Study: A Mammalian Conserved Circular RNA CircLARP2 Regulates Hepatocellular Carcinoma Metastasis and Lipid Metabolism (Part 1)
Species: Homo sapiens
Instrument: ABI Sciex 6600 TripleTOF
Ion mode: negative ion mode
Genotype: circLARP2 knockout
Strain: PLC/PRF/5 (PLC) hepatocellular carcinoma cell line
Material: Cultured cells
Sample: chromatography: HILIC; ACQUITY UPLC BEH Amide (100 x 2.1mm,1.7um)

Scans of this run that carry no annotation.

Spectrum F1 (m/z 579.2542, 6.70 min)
113.0358 ... 14
116.0706 ... 60
174.0339 ... 14
213.0860 ... 23
213.0942 ... 14
269.1250 ... 14
313.1533 ... 100
387.0332 ... 14
388.0345 ... 35
456.2235 ... 19

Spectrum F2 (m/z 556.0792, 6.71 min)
114.0149 ... 7
130.0500 ... 4
156.0294 ... 4
174.0414 ... 100
387.0415 ... 6
556.0791 ... 4

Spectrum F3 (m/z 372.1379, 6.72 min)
42.0005 ... 20
59.0158 ... 20
78.9576 ... 60
88.0370 ... 40
88.0449 ... 20
128.0373 ... 100
130.0517 ... 40
174.0376 ... 60
175.0438 ... 100
197.0599 ... 40

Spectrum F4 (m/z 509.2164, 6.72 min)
88.0410 ... 100
96.0081 ... 29
113.0343 ... 29
119.0306 ... 44
185.0622 ... 58
196.0690 ... 44
214.0861 ... 44
285.1088 ... 44
465.1718 ... 44
465.1931 ... 58

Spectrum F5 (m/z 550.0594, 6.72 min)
168.0270 ... 6
214.0758 ... 6
244.0892 ... 3
311.1375 ... 3
329.1444 ... 3
359.0443 ... 100
359.3745 ... 3
360.0487 ... 9
381.0167 ... 9
550.0550 ... 22

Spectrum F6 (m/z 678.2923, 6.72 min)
359.0363 ... 67
462.2097 ... 33
509.2076 ... 67
513.2393 ... 33
531.2270 ... 33
630.2603 ... 33
648.2792 ... 100

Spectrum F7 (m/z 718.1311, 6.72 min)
146.0408 ... 1
337.0507 ... 3
337.0713 ... 1
550.0616 ... 3
550.0814 ... 3
562.0394 ... 3
678.2882 ... 3
686.0980 ... 11
687.1142 ... 4
718.1270 ... 100

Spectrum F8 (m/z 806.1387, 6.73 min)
346.0563 ... 10
437.0942 ... 9
448.0015 ... 36
448.0342 ... 4
490.0122 ... 62
491.0143 ... 4
550.0385 ... 41
784.1486 ... 21
785.1247 ... 4
806.1345 ... 100

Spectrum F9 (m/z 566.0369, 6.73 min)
115.0509 ... 19
145.0559 ... 19
168.0251 ... 19
180.1180 ... 19
184.1076 ... 19
354.2147 ... 19
359.0095 ... 19
359.0468 ... 100
375.0091 ... 38
428.2149 ... 38

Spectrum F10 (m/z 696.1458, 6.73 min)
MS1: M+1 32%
78.9626 ... 5
346.0483 ... 12
359.0441 ... 5
397.0123 ... 5
408.0007 ... 15
408.0234 ... 5
429.0410 ... 16
540.0494 ... 10
664.1161 ... 100
665.1196 ... 7

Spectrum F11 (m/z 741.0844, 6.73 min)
174.0413 ... 4
359.0388 ... 83
360.0379 ... 4
408.0092 ... 8
429.0469 ... 8
664.1089 ... 19
696.1526 ... 100
696.1971 ... 11
697.1541 ... 15
741.0768 ... 28

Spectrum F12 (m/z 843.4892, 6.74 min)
437.0822 ... 7
490.0058 ... 7
550.0383 ... 11
550.0580 ... 7
784.1088 ... 7
784.1482 ... 11
806.1261 ... 11
806.1541 ... 7
807.1357 ... 7
843.4963 ... 100

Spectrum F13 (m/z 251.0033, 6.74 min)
43.0017 ... 6
85.0320 ... 6
101.0243 ... 4
120.9793 ... 4
129.0201 ... 17
138.9877 ... 6
155.0129 ... 11
160.9736 ... 4
188.9840 ... 100

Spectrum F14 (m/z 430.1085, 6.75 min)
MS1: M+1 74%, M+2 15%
116.0160 ... 49
128.0372 ... 33
145.0626 ... 33
146.0459 ... 98
154.0627 ... 33
168.0287 ... 33
187.0708 ... 33
253.0364 ... 33
253.0498 ... 33
261.0720 ... 100

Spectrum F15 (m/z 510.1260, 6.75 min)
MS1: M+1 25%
78.9588 ... 9
115.0012 ... 9
243.0299 ... 36
244.0913 ... 9
261.0834 ... 18
325.9274 ... 9
346.0562 ... 27
422.1796 ... 9
422.2055 ... 9
510.1273 ... 100

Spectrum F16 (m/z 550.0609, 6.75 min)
168.0233 ... 9
243.0233 ... 5
285.1252 ... 9
346.0509 ... 5
359.0441 ... 100
360.0326 ... 9
488.1909 ... 5
490.0338 ... 5
510.1241 ... 9
550.0580 ... 40

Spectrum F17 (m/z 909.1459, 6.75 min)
528.0706 ... 5
718.0777 ... 5
718.1266 ... 19
718.1530 ... 5
718.3149 ... 5
719.0683 ... 5
719.1248 ... 5
741.0883 ... 10
877.0962 ... 10
909.1393 ... 100

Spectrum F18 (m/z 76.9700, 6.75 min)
59.9651 ... 100
76.9737 ... 20

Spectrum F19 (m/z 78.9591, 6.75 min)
62.9646 ... 32
78.9613 ... 100

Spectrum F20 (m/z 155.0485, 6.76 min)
40.0201 ... 5
57.0335 ... 5
59.0125 ... 100
66.0304 ... 5
72.9941 ... 5
76.9688 ... 10
81.0400 ... 5
85.0256 ... 5
93.0437 ... 10
94.0453 ... 5

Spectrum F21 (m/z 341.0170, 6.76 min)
78.9601 ... 20
145.0965 ... 20
152.9902 ... 20
154.0662 ... 20
155.0497 ... 13
158.1267 ... 20
171.0071 ... 27
173.0269 ... 100
215.1503 ... 78
301.1511 ... 27

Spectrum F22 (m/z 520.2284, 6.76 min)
88.0370 ... 16
115.0510 ... 32
128.0293 ... 16
145.0661 ... 32
210.0876 ... 32
299.1281 ... 100
398.2032 ... 48
428.2091 ... 91
442.2206 ... 32
472.2476 ... 79

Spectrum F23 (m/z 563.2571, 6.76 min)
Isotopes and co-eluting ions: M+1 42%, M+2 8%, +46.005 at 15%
102.0593 ... 33
119.0398 ... 33
128.0340 ... 100
146.0425 ... 33
210.0916 ... 33
342.1569 ... 100
359.0415 ... 67
428.2179 ... 67
434.1965 ... 67
434.2111 ... 100

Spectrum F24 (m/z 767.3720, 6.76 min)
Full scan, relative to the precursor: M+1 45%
128.0325 ... 1
195.0511 ... 3
342.1569 ... 1
524.2513 ... 1
563.2258 ... 1
692.3173 ... 1
707.9698 ... 1
737.3369 ... 3
749.3393 ... 3
767.3708 ... 100

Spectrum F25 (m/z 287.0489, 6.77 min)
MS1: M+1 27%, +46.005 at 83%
71.0160 ... 28
88.0383 ... 70
114.0119 ... 14
115.0042 ... 56
128.0293 ... 14
132.0349 ... 100
168.0361 ... 14

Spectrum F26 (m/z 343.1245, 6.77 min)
59.0125 ... 67
59.0168 ... 67
71.0066 ... 33
78.9576 ... 33
88.0383 ... 33
89.0206 ... 33
115.0073 ... 33
118.0530 ... 33
132.0317 ... 67
174.0432 ... 100

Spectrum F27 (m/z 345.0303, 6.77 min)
114.9952 ... 10
137.0349 ... 10
154.0122 ... 40
154.0610 ... 100
168.0251 ... 92
170.0896 ... 10
211.1173 ... 10
229.1277 ... 10
241.0080 ... 10
285.1135 ... 10

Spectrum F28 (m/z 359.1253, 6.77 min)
59.0147 ... 15
74.0398 ... 5
78.9601 ... 10
114.9982 ... 5
119.0459 ... 15
145.0644 ... 10
154.0662 ... 10
168.0251 ... 100
180.0633 ... 10
272.0882 ... 19

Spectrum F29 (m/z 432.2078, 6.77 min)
114.0179 ... 20
115.0464 ... 20
128.0340 ... 20
129.0153 ... 20
143.0457 ... 20
145.0644 ... 60
145.0999 ... 40
168.0160 ... 20
358.1714 ... 100
388.1812 ... 60

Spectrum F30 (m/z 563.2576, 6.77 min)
128.0340 ... 100
146.0476 ... 33
213.1249 ... 33
220.0731 ... 33
342.1595 ... 100
342.1803 ... 67
358.1634 ... 33
359.0309 ... 33
387.0221 ... 67
434.2170 ... 100
